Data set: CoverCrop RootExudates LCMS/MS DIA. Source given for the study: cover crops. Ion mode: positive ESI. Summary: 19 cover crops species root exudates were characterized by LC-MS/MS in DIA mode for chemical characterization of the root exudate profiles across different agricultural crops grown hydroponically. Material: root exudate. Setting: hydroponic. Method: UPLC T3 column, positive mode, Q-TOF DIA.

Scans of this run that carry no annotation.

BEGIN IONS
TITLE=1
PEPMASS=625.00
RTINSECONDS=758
355.070 100
371.102 60
279.094 45
267.000 43
201.047 43
356.071 33
281.052 33
207.032 29
223.064 29
341.018 28
100.076 24
372.103 22
357.068 20
124.087 15
567.388 13
443.333 13
373.100 12
550.630 12
END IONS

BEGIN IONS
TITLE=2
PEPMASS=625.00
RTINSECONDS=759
355.070 100
371.102 60
267.000 43
279.094 39
201.047 36
356.071 32
281.052 31
207.033 29
223.064 26
341.019 26
100.076 21
357.069 19
372.103 19
124.088 14
373.101 13
567.388 13
443.334 12
429.090 11
END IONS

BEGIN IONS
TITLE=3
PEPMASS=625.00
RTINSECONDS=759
355.070 100
371.102 61
267.000 42
279.094 39
201.047 37
207.033 33
356.072 33
281.052 32
223.065 28
341.019 27
372.103 23
357.069 21
100.076 19
443.335 14
567.387 13
124.087 13
373.101 12
429.088 12
END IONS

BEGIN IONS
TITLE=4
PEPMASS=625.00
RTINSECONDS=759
355.070 100
371.102 62
267.000 42
279.093 39
201.046 37
356.071 33
281.051 30
207.033 30
223.064 27
341.017 26
372.102 21
357.068 20
100.076 19
567.387 13
443.334 13
124.087 13
373.099 12
429.089 11
END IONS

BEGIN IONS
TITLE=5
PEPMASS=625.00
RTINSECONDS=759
355.071 100
371.102 61
279.094 49
201.047 45
267.000 41
356.072 33
207.033 30
281.052 30
223.064 26
341.019 26
100.076 22
372.102 22
357.069 19
567.387 16
443.334 16
124.087 14
338.343 13
373.101 12
END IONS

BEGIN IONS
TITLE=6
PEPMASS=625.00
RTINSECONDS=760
355.070 100
279.094 61
371.101 58
201.047 55
338.342 52
266.999 41
100.076 36
281.051 31
356.071 31
207.033 28
341.018 27
321.316 25
223.064 25
303.305 24
95.086 21
372.102 20
135.117 20
121.101 19
END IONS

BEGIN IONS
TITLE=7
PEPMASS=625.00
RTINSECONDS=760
338.343 100
355.070 50
321.316 48
303.305 46
279.094 41
135.117 38
201.047 36
97.101 35
95.086 31
121.101 31
100.076 30
371.102 29
149.133 26
109.101 26
83.086 25
339.346 25
107.086 22
267.000 21
END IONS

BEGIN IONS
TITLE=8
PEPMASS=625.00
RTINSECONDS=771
279.094 100
201.047 91
100.076 49
620.411 40
124.087 31
443.335 29
312.327 25
620.910 21
487.362 20
280.097 18
413.324 18
457.351 17
399.309 17
455.370 16
296.237 16
301.076 15
229.141 14
429.319 13
END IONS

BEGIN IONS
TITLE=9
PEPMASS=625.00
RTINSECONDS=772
279.094 100
201.047 95
100.076 53
620.410 49
620.911 37
443.335 31
124.087 30
457.352 21
487.362 20
621.412 17
280.098 17
296.238 16
399.308 16
429.318 15
413.324 14
229.142 14
598.395 14
301.076 13
END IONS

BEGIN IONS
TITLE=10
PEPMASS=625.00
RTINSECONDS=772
279.094 100
201.047 92
620.411 71
100.076 53
620.911 41
443.335 31
124.087 27
621.414 22
598.397 20
487.362 19
457.350 19
280.098 17
413.324 16
429.319 16
229.142 15
399.308 15
296.238 14
301.075 13
END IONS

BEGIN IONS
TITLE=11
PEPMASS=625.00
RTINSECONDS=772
279.094 100
201.047 89
620.411 80
100.076 53
620.912 52
443.335 33
598.397 30
124.087 28
621.413 24
487.360 20
598.898 18
280.098 18
399.309 17
301.076 17
457.351 17
413.324 16
429.318 14
229.143 14
END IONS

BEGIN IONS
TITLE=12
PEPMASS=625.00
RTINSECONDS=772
279.094 100
201.047 93
620.410 89
620.911 56
100.076 56
598.397 44
124.087 37
598.900 33
443.334 30
621.417 25
457.349 21
487.361 21
399.310 20
413.324 19
429.319 18
280.098 16
576.386 15
133.087 14
END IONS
